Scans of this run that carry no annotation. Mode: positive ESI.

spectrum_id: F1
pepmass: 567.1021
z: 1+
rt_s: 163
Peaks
• 336.1755 / 8
• 359.0457 / 10
• 377.0536 / 100
• 395.0640 / 29
• 521.0956 / 39

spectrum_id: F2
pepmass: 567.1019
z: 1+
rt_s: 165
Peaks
• 336.1623 / 11
• 336.2005 / 7
• 359.0464 / 7
• 377.0540 / 100
• 386.1115 / 5
• 395.0639 / 42
• 508.7158 / 5
• 521.0977 / 46

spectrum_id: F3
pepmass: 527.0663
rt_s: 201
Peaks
• 257.0135 / 9
• 369.0076 / 5
• 411.0191 / 4
• 435.0191 / 7
• 453.0293 / 90
• 477.0300 / 8
• 495.0398 / 100
• 513.0526 / 6
• 527.0657 / 54

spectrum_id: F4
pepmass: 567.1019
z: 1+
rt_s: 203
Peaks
• 359.0421 / 10
• 377.0541 / 100
• 395.0653 / 34
• 521.0970 / 37

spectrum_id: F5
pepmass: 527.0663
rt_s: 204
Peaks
• 257.0137 / 9
• 336.1082 / 6
• 336.1424 / 6
• 336.1763 / 8
• 345.9797 / 4
• 409.0352 / 5
• 411.0195 / 9
• 453.0296 / 86
• 477.0299 / 7
• 495.0403 / 100
• 511.0140 / 5
• 513.0496 / 7
• 527.0660 / 55

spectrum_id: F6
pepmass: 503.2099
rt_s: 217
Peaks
• 115.0390 / 8
• 221.0445 / 19
• 235.0599 / 28
• 249.0753 / 10
• 263.0551 / 14
• 277.0699 / 6
• 281.0656 / 11
• 291.0484 / 8
• 295.0810 / 22
• 305.0648 / 6
• 309.0606 / 14
• 323.0760 / 68
• 341.0857 / 5
• 503.2094 / 100

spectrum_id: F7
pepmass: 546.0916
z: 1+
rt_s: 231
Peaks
• 219.0182 / 14
• 237.0279 / 9
• 273.0271 / 16
• 291.0390 / 8
• 336.1844 / 4
• 342.9738 / 4
• 343.0108 / 16
• 361.0227 / 100
• 374.9974 / 4
• 379.0332 / 79
• 475.0549 / 5
• 487.0537 / 22
• 505.0656 / 54
• 523.0765 / 10

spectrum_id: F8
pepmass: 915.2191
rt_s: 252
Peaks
• 153.0182 / 10
• 181.0494 / 38
• 338.0406 / 6
• 351.0493 / 26
• 393.0595 / 10
• 411.0706 / 100
• 423.0694 / 8
• 513.0757 / 8
• 531.0925 / 20
• 573.1226 / 35
• 589.0983 / 6
• 590.1014 / 8
• 591.1102 / 33
• 621.0908 / 8
• 753.1628 / 15

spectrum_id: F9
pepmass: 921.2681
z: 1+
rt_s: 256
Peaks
• 185.2169 / 6
• 316.9149 / 6
• 319.8931 / 7
• 336.1808 / 10
• 336.2159 / 12
• 395.1135 / 8
• 411.1073 / 19
• 427.1377 / 12
• 429.1138 / 14
• 453.1174 / 25
• 471.1285 / 100
• 597.1600 / 71
• 670.5328 / 8
• 746.2562 / 14
• 830.2219 / 8

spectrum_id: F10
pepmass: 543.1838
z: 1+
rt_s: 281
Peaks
• 78.9177 / 6
• 107.0495 / 20
• 137.0595 / 31
• 162.1011 / 5
• 171.0523 / 5
• 175.0756 / 10
• 203.0522 / 19
• 211.0729 / 23
• 272.7528 / 6
• 279.1018 / 7
• 311.1274 / 27
• 323.1270 / 10
• 333.1101 / 20
• 336.2192 / 10
• 336.2538 / 11
• 336.2902 / 6
• 345.1094 / 14
• 377.0671 / 12
• 437.0882 / 18
• 543.1783 / 100

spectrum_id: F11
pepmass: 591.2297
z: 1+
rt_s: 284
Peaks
• 77.8789 / 7
• 181.0493 / 24
• 244.0965 / 15
• 286.1162 / 20
• 317.0841 / 29
• 336.2521 / 10
• 336.3619 / 7
• 337.9015 / 7
• 370.1321 / 10
• 387.1545 / 16
• 411.0703 / 29
• 412.1499 / 38
• 427.0686 / 10
• 429.1759 / 100
• 591.2370 / 57

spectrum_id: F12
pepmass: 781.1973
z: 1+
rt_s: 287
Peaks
• 62.9760 / 4
• 82.0997 / 5
• 82.9115 / 5
• 120.9956 / 7
• 153.0182 / 37
• 184.0734 / 8
• 261.0746 / 12
• 263.0703 / 32
• 293.0806 / 12
• 295.0961 / 20
• 297.0750 / 12
• 311.0909 / 28
• 313.0704 / 100
• 336.2509 / 11
• 336.2843 / 8
• 339.0849 / 33
• 447.1095 / 8
• 469.1383 / 8
• 670.5228 / 7
• 746.2018 / 10

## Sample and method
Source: Malus domestica
Instrument: Orbitrap Fusion
Sample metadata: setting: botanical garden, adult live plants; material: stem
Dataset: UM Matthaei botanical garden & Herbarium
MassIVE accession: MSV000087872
